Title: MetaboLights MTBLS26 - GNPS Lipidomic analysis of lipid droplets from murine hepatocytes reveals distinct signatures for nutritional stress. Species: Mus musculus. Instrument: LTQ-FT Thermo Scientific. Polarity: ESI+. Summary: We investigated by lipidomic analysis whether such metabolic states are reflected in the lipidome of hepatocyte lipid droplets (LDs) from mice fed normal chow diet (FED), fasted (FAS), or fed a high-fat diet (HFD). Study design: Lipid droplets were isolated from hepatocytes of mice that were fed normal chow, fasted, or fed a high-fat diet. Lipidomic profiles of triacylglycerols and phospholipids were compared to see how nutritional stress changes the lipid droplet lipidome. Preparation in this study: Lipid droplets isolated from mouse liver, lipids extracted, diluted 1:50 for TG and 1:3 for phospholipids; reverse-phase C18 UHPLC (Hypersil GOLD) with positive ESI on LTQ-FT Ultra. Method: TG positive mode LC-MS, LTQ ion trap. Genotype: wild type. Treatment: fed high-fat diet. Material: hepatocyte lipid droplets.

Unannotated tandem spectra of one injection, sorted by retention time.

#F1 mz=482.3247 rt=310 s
341.253; 55%
421.208; 5%
424.042; 5%
464.148; 100%
465.213; 30%

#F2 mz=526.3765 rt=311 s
184.016; 15%
185.109; 10%
465.227; 37%
506.392; 5%
507.815; 5%
508.356; 100%
509.295; 27%

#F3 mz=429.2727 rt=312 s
114.952; 9%
131.883; 11%
155.911; 11%
172.934; 86%
340.975; 100%
358.761; 5%
371.231; 22%

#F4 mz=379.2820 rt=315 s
167.215; 14%
193.169; 23%
208.946; 29%
259.145; 12%
294.921; 22%
311.011; 47%
319.160; 71%
320.180; 16%
323.227; 100%
333.191; 23%
335.355; 66%
360.810; 50%
361.377; 65%
362.096; 19%

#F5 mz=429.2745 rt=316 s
114.921; 13%
131.986; 12%
156.012; 12%
172.954; 97%
340.926; 100%
358.864; 5%
371.273; 29%

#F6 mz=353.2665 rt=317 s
219.044; 7%
227.055; 7%
236.870; 7%
273.049; 7%
283.225; 7%
295.179; 20%
297.141; 9%
306.877; 13%
312.147; 47%
315.333; 10%
322.767; 7%
325.153; 33%
335.192; 100%
336.230; 14%

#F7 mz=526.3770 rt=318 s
184.024; 13%
185.022; 7%
185.932; 4%
465.210; 6%
508.312; 100%
509.356; 14%

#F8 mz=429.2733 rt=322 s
114.897; 13%
132.003; 10%
155.862; 12%
172.942; 100%
340.976; 74%
358.655; 6%
371.154; 30%

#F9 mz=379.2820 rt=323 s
210.136; 11%
236.958; 13%
249.086; 16%
267.135; 15%
275.191; 20%
295.231; 11%
310.980; 40%
316.187; 16%
319.268; 20%
323.054; 13%
333.051; 37%
351.367; 23%
361.176; 100%
363.050; 24%

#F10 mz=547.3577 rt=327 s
334.085; 4%
479.526; 11%
487.225; 16%
488.235; 100%
500.794; 6%
504.548; 4%
528.540; 9%
529.276; 10%
530.156; 9%

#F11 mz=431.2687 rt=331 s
116.875; 11%
133.976; 8%
157.947; 14%
173.033; 5%
173.984; 5%
174.955; 100%
311.325; 26%
312.279; 11%
341.065; 6%
342.004; 6%
342.964; 42%
362.903; 4%
373.123; 28%
413.423; 5%

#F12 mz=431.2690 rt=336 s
116.933; 15%
133.997; 8%
157.874; 10%
173.027; 5%
174.942; 100%
244.059; 5%
311.258; 18%
312.334; 8%
341.090; 7%
341.999; 7%
342.936; 35%
373.252; 28%

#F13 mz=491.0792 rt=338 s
210.232; 21%
221.053; 14%
402.136; 12%
403.078; 75%
417.295; 21%
419.950; 13%
422.912; 100%
427.419; 15%
431.289; 41%
435.205; 77%
471.777; 13%
472.798; 34%
473.352; 39%
474.406; 89%

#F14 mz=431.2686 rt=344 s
116.855; 16%
133.963; 8%
157.864; 15%
172.995; 5%
174.020; 5%
174.917; 100%
311.218; 13%
340.970; 5%
342.948; 31%
373.127; 28%

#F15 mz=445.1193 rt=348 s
188.026; 6%
301.174; 6%
311.252; 4%
341.031; 11%
377.156; 4%
427.242; 15%
428.937; 100%

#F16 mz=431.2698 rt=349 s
134.032; 6%
157.975; 15%
172.989; 5%
174.926; 100%
311.244; 10%
340.963; 5%
342.017; 5%
342.924; 30%
373.172; 25%

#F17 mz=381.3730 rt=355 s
137.949; 6%
229.081; 12%
279.321; 6%
295.830; 13%
321.335; 100%
322.149; 18%
322.902; 13%
325.225; 6%
335.099; 15%
336.102; 13%
345.023; 9%
362.694; 31%
363.281; 58%

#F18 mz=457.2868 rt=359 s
155.973; 5%
172.967; 34%
341.054; 31%
399.027; 100%
401.258; 16%

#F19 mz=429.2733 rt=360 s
172.981; 30%
340.949; 100%
371.271; 8%

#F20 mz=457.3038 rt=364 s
114.947; 7%
131.974; 8%
156.024; 5%
172.945; 66%
341.063; 31%
389.105; 4%
398.259; 6%
399.111; 100%
401.172; 31%
439.139; 4%

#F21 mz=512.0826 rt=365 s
216.234; 19%
285.139; 16%
327.269; 21%
430.041; 16%
450.308; 14%
452.231; 24%
465.838; 73%
466.402; 12%
468.322; 12%
485.045; 15%
493.182; 29%
494.265; 31%
494.905; 96%
495.544; 100%

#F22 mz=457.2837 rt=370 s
114.864; 14%
131.876; 11%
155.988; 11%
172.910; 100%
341.181; 13%
388.946; 5%
399.124; 55%
401.212; 39%
438.838; 6%
439.403; 5%

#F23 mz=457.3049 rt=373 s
114.859; 16%
131.950; 11%
155.999; 11%
172.943; 100%
399.147; 56%
401.233; 36%
438.989; 5%

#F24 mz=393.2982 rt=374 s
154.955; 6%
256.949; 7%
281.137; 10%
295.191; 12%
299.037; 9%
324.824; 41%
327.107; 24%
333.002; 15%
333.953; 9%
346.962; 31%
349.228; 9%
375.255; 100%
376.043; 8%

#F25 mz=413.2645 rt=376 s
170.991; 12%
189.132; 6%
245.225; 5%
273.090; 6%
276.865; 9%
301.060; 100%
345.058; 7%
392.820; 4%
395.431; 14%

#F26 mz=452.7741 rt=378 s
183.100; 17%
239.177; 26%
297.230; 7%
316.361; 14%
327.231; 8%
334.854; 11%
339.315; 8%
366.000; 5%
385.053; 28%
406.020; 21%
407.231; 100%
408.126; 10%
434.333; 21%
435.153; 53%

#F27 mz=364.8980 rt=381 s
229.127; 9%
241.113; 18%
258.138; 8%
259.141; 7%
262.045; 7%
295.320; 11%
296.900; 26%
304.687; 7%
306.919; 13%
320.922; 18%
346.303; 49%
347.078; 100%

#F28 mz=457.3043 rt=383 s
114.931; 14%
131.964; 13%
155.971; 15%
172.978; 100%
399.196; 34%
401.238; 5%

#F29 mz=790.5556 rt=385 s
605.580; 100%
706.132; 4%
758.653; 13%
767.144; 11%
772.251; 16%

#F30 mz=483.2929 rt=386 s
341.225; 8%
378.242; 55%
379.305; 85%
398.097; 12%
414.659; 24%
422.909; 15%
423.908; 11%
425.186; 25%
441.375; 16%
447.688; 7%
462.759; 16%
465.299; 100%
466.293; 81%
468.311; 8%

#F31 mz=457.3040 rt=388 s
114.940; 13%
131.877; 13%
155.884; 11%
172.934; 100%
399.135; 37%
401.194; 4%
439.324; 5%

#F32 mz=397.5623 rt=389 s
215.221; 9%
236.140; 6%
271.184; 10%
312.997; 9%
328.402; 8%
329.145; 100%
329.934; 18%
331.310; 26%
334.042; 12%
338.955; 12%
345.326; 8%
379.003; 37%
379.788; 12%
380.443; 37%

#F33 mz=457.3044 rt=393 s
114.917; 12%
131.901; 12%
155.985; 14%
172.948; 100%
399.257; 30%

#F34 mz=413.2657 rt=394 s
170.871; 6%
189.036; 6%
301.186; 100%
345.009; 6%
353.067; 7%
394.875; 18%
395.480; 13%

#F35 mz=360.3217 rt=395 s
254.317; 13%
268.315; 10%
291.981; 25%
292.952; 8%
299.946; 8%
315.023; 30%
342.145; 100%
342.733; 17%

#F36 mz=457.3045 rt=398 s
114.980; 15%
131.893; 16%
155.958; 11%
172.925; 100%
399.353; 35%
439.023; 6%

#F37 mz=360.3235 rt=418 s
213.771; 9%
274.947; 9%
289.057; 9%
289.776; 7%
292.909; 13%
300.156; 27%
304.909; 5%
316.003; 28%
323.951; 11%
342.135; 100%
343.000; 27%

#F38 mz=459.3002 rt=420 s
116.947; 14%
133.973; 12%
157.954; 5%
173.023; 7%
173.992; 6%
174.938; 100%
401.170; 33%

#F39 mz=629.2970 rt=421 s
262.953; 8%
332.860; 11%
341.402; 9%
352.868; 9%
365.318; 14%
395.043; 9%
479.366; 15%
502.762; 9%
593.682; 16%
598.408; 12%
604.862; 9%
611.096; 100%
611.821; 15%
612.720; 17%

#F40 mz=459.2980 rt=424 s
116.999; 15%
134.006; 15%
157.950; 12%
173.051; 4%
174.085; 5%
174.938; 100%
401.280; 44%

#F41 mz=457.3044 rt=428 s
114.958; 13%
131.988; 13%
155.972; 14%
172.930; 100%
399.188; 32%

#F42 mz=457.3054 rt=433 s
114.932; 14%
132.002; 12%
155.969; 13%
172.951; 100%
399.216; 33%

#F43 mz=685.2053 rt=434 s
341.058; 17%
342.030; 19%
355.090; 6%
356.025; 24%
401.285; 7%
428.954; 48%
430.031; 100%
667.349; 38%

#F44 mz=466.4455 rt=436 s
283.193; 38%
284.267; 23%
295.090; 17%
319.229; 19%
359.060; 16%
380.927; 29%
396.049; 14%
398.033; 34%
405.769; 26%
407.002; 19%
419.831; 31%
421.313; 100%
447.909; 29%
448.874; 25%

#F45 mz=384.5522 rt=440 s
209.958; 8%
246.864; 9%
255.085; 100%
258.325; 7%
272.040; 13%
300.858; 8%
316.089; 10%
316.976; 45%
337.984; 17%
341.175; 13%
366.336; 34%
367.081; 34%

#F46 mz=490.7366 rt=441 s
191.990; 14%
265.130; 11%
360.409; 10%
382.953; 10%
386.218; 10%
401.090; 64%
402.088; 100%
403.051; 72%
422.267; 18%
422.917; 13%
433.287; 15%
434.120; 52%
472.237; 19%
472.857; 11%

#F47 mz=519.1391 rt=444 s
281.006; 35%
450.804; 14%
461.052; 4%
473.155; 100%
474.265; 23%
500.715; 4%
501.287; 5%
502.878; 23%
509.363; 4%

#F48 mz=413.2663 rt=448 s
170.990; 8%
188.903; 8%
276.891; 7%
301.230; 100%
344.973; 23%
353.269; 6%
355.057; 9%
368.902; 15%
394.836; 11%
395.366; 29%
396.233; 4%

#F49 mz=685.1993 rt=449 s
281.326; 9%
341.081; 10%
342.097; 25%
354.815; 12%
356.088; 12%
385.362; 4%
429.097; 18%
430.048; 83%
590.190; 7%
639.537; 6%
646.634; 5%
666.555; 9%
667.292; 100%
668.276; 14%

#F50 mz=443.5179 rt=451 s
191.235; 13%
221.147; 49%
265.317; 20%
272.938; 56%
307.869; 12%
317.079; 25%
355.222; 12%
374.787; 51%
376.044; 12%
385.075; 33%
388.320; 14%
397.092; 22%
399.961; 11%
425.294; 100%

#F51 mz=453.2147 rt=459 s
183.167; 20%
367.224; 21%
367.910; 19%
384.956; 40%
386.232; 26%
392.951; 38%
397.236; 51%
406.926; 42%
422.833; 26%
425.410; 30%
433.134; 14%
434.770; 60%
435.270; 100%
444.408; 18%

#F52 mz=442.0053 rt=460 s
129.071; 32%
203.226; 19%
315.197; 39%
316.376; 14%
326.201; 15%
341.304; 52%
357.103; 21%
369.125; 100%
370.138; 24%
374.078; 17%
397.818; 20%
405.816; 13%
423.416; 48%
424.332; 30%

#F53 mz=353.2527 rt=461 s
89.091; 4%
216.970; 49%
238.230; 11%
257.091; 4%
293.211; 21%
294.874; 41%
310.902; 22%
312.089; 56%
325.311; 12%
335.167; 100%
344.909; 5%

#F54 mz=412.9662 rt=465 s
171.100; 12%
189.015; 9%
215.196; 10%
301.153; 100%
310.127; 5%
313.313; 5%
339.223; 5%
345.088; 21%
349.961; 5%
355.409; 6%
367.071; 7%
371.230; 5%
394.362; 17%
395.234; 46%

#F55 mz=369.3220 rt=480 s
135.133; 25%
147.078; 26%
148.997; 11%
163.127; 10%
233.274; 13%
243.194; 26%
257.043; 10%
259.259; 25%
281.060; 100%
301.005; 24%
322.984; 21%
327.002; 82%
328.106; 20%
351.194; 31%

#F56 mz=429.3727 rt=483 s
163.145; 6%
165.002; 45%
205.044; 11%
340.985; 100%
358.437; 6%
411.269; 10%

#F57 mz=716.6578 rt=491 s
309.133; 12%
415.273; 5%
459.273; 5%
521.683; 15%
541.909; 5%
558.462; 31%
605.273; 6%
647.865; 16%
656.182; 5%
680.223; 11%
699.336; 100%
707.000; 6%

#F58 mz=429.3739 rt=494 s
163.041; 8%
164.973; 55%
173.036; 6%
205.157; 12%
219.125; 5%
340.996; 100%
358.403; 5%
401.321; 9%
411.274; 14%

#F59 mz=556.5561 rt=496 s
177.134; 6%
309.037; 7%
471.022; 15%
473.904; 10%
487.964; 8%
495.861; 6%
498.773; 8%
509.769; 6%
511.825; 17%
512.671; 7%
514.004; 13%
538.279; 26%
539.296; 100%

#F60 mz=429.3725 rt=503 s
149.005; 4%
162.960; 11%
164.994; 76%
173.053; 4%
175.089; 4%
191.123; 6%
205.053; 16%
219.137; 7%
340.984; 100%
358.290; 5%
358.966; 6%
401.411; 12%
411.246; 16%

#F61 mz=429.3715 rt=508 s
137.027; 4%
149.069; 5%
163.084; 12%
164.961; 82%
175.092; 5%
190.979; 5%
205.060; 22%
219.137; 6%
233.196; 4%
340.985; 100%
401.227; 13%
411.361; 17%

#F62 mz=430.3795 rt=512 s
137.147; 8%
163.979; 52%
164.995; 100%
166.009; 35%
192.129; 6%
205.139; 47%
219.100; 7%
311.304; 14%
341.028; 27%
341.967; 80%
343.110; 10%
387.346; 8%
402.382; 16%
412.470; 17%

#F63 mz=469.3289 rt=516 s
215.051; 6%
261.119; 19%
269.187; 11%
329.188; 82%
342.869; 8%
361.861; 12%
383.768; 6%
400.920; 45%
430.958; 12%
433.113; 14%
437.314; 6%
450.229; 7%
450.979; 100%
452.089; 15%

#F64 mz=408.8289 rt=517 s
193.145; 10%
199.130; 11%
296.137; 13%
304.378; 19%
317.043; 15%
326.954; 10%
341.049; 38%
349.230; 10%
363.178; 34%
367.314; 14%
380.095; 31%
381.298; 23%
390.317; 58%
391.140; 100%

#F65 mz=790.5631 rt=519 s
605.465; 100%
649.446; 30%
772.622; 11%

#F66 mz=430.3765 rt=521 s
163.072; 9%
164.019; 48%
165.004; 100%
166.079; 34%
191.144; 8%
205.129; 65%
206.071; 14%
219.069; 7%
311.320; 11%
341.080; 19%
341.975; 64%
387.385; 8%
402.395; 13%
412.288; 18%

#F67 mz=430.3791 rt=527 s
121.036; 6%
163.020; 8%
164.066; 39%
165.013; 100%
165.980; 33%
177.065; 6%
205.032; 47%
206.062; 7%
311.357; 12%
341.037; 13%
341.959; 55%
387.392; 8%
402.337; 11%
412.356; 18%

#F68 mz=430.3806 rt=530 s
137.131; 5%
163.145; 7%
164.052; 39%
164.990; 100%
166.092; 25%
205.067; 51%
206.171; 9%
219.124; 5%
311.386; 8%
340.956; 19%
341.943; 58%
387.326; 10%
402.278; 10%
412.389; 8%

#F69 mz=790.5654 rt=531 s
605.066; 12%
605.604; 100%
649.563; 21%

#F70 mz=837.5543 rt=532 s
342.414; 5%
651.723; 7%
652.534; 100%
696.617; 13%
778.555; 17%
779.417; 13%
791.565; 9%

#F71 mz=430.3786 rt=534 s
136.063; 7%
162.984; 9%
163.989; 39%
164.973; 100%
165.993; 26%
205.027; 45%
205.990; 12%
311.302; 10%
341.026; 16%
341.978; 53%
360.257; 5%
387.121; 5%
402.329; 13%
412.292; 9%

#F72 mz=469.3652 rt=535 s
171.071; 20%
203.141; 8%
211.047; 8%
228.909; 4%
329.241; 100%
355.322; 10%
367.136; 15%
401.105; 21%
401.976; 22%
451.275; 95%
452.545; 4%

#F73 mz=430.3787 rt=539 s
149.058; 6%
163.031; 7%
164.003; 41%
164.979; 100%
165.982; 34%
191.111; 8%
205.056; 49%
206.137; 7%
219.087; 8%
341.000; 11%
341.926; 40%
387.348; 6%
402.291; 11%
412.396; 16%

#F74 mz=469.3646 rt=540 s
229.088; 11%
273.312; 8%
305.365; 11%
325.131; 8%
329.187; 100%
384.300; 19%
400.954; 9%
422.871; 7%
423.714; 27%
425.037; 22%
428.142; 7%
450.730; 13%
451.287; 20%
451.994; 10%

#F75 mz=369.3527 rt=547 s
135.119; 55%
147.143; 47%
161.134; 70%
189.143; 59%
203.067; 44%
215.213; 43%
233.214; 47%
243.155; 100%
257.168; 52%
259.295; 40%
273.212; 51%
280.927; 58%
287.109; 66%
327.093; 45%

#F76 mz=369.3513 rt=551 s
135.105; 56%
147.081; 58%
161.121; 67%
175.117; 33%
189.111; 43%
203.230; 35%
215.169; 36%
229.119; 49%
233.220; 43%
243.238; 100%
257.263; 51%
259.182; 42%
287.271; 43%
327.114; 34%

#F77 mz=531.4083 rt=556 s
185.164; 6%
273.077; 49%
291.057; 15%
345.118; 100%
462.982; 7%
513.045; 45%

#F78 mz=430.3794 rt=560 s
121.032; 6%
163.068; 10%
163.993; 46%
164.981; 100%
165.992; 32%
191.029; 6%
205.039; 53%
219.036; 6%
311.288; 9%
340.995; 9%
341.992; 38%
387.400; 7%
402.335; 9%
412.253; 16%

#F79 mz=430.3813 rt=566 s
135.990; 10%
163.014; 8%
164.011; 54%
164.963; 100%
166.058; 32%
205.130; 53%
206.113; 8%
311.258; 8%
341.079; 14%
341.971; 46%
343.051; 6%
387.350; 8%
402.342; 10%
412.368; 16%

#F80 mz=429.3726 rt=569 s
163.010; 16%
165.006; 100%
174.993; 7%
179.132; 5%
191.011; 8%
205.048; 23%
219.046; 8%
233.204; 4%
340.973; 61%
401.274; 14%
411.264; 22%

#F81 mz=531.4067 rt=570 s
167.059; 5%
185.044; 6%
273.228; 50%
291.073; 15%
345.118; 100%
486.043; 5%
513.069; 40%

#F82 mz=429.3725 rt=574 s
148.981; 7%
163.020; 18%
164.949; 100%
175.006; 8%
177.040; 4%
191.028; 8%
201.121; 4%
205.043; 22%
219.062; 8%
340.995; 59%
401.263; 18%
411.391; 21%

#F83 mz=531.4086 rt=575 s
166.933; 5%
273.039; 57%
291.127; 19%
345.147; 100%
513.193; 41%

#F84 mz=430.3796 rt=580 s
136.134; 5%
149.063; 5%
162.973; 8%
163.978; 51%
164.989; 100%
165.993; 26%
205.087; 60%
206.046; 10%
219.116; 7%
340.948; 16%
341.957; 49%
387.351; 9%
402.407; 13%
412.350; 13%

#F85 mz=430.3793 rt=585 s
136.037; 8%
163.007; 10%
164.017; 55%
165.009; 100%
166.077; 27%
177.152; 8%
205.029; 51%
206.230; 6%
311.292; 7%
341.053; 13%
341.994; 38%
387.386; 13%
402.367; 12%
412.262; 17%

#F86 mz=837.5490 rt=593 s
651.471; 12%
652.425; 100%
695.498; 4%
696.355; 26%
778.422; 19%

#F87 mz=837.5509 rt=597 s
651.422; 9%
652.444; 100%
696.325; 34%
778.683; 16%

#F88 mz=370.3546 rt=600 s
135.033; 57%
147.001; 54%
161.138; 83%
175.168; 52%
189.036; 47%
203.108; 43%
215.173; 44%
233.110; 43%
243.240; 100%
244.263; 60%
257.281; 53%
259.250; 51%
287.238; 45%
288.221; 49%

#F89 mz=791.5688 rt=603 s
605.517; 13%
606.557; 89%
650.449; 100%
773.732; 4%

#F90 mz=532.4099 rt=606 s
168.169; 4%
185.155; 12%
255.056; 9%
273.045; 63%
274.190; 72%
291.083; 7%
292.037; 20%
318.146; 8%
345.155; 90%
346.182; 100%
479.410; 6%
504.349; 6%
514.100; 58%
515.312; 50%

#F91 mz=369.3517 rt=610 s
135.089; 54%
147.031; 78%
149.057; 49%
161.015; 91%
175.182; 53%
189.078; 58%
203.183; 64%
215.105; 49%
229.130; 57%
233.156; 79%
243.132; 100%
257.104; 73%
259.158; 58%
287.163; 67%
